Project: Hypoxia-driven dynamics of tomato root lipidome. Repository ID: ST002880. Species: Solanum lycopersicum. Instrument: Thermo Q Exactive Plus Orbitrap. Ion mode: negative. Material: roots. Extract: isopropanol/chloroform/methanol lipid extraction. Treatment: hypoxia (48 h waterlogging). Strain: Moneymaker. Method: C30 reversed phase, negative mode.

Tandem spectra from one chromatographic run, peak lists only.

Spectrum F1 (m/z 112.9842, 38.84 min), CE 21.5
# high [over 30%]
68.994
# mid [5 to 30%]
112.984

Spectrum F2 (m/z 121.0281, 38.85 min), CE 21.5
# high [over 30%]
121.028
# mid [5 to 30%]
71.104; 94.028

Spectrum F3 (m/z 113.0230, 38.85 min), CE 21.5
# high [over 30%]
68.994

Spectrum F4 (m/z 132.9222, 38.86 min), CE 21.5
# high [over 30%]
115.919
# mid [5 to 30%]
100.932; 116.920; 132.922

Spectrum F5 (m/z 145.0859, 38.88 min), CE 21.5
# high [over 30%]
100.932; 115.919
# mid [5 to 30%]
99.924; 101.932; 116.919; 116.927

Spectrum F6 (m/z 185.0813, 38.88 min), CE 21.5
# high [over 30%]
140.899; 141.091; 156.894
# mid [5 to 30%]
99.924; 125.096; 185.081

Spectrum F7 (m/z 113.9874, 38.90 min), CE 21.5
# high [over 30%]
68.994; 69.998; 97.930
# mid [5 to 30%]
71.048; 71.051; 113.988

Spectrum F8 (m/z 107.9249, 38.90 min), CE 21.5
# high [over 30%]
70.555; 90.922; 107.925
# mid [5 to 30%]
52.332; 55.489; 58.354; 61.534; 75.195; 91.920

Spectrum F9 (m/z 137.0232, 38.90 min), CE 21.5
# high [over 30%]
93.033; 137.023

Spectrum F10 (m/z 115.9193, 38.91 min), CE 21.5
# high [over 30%]
115.919
# mid [5 to 30%]
99.924

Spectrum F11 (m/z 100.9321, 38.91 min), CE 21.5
# high [over 30%]
100.932
# mid [5 to 30%]
99.924; 100.925
# low [up to 5%]
100.902; 100.966

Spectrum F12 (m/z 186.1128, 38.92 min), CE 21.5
# high [over 30%]
125.096; 186.113
# mid [5 to 30%]
142.897; 158.892
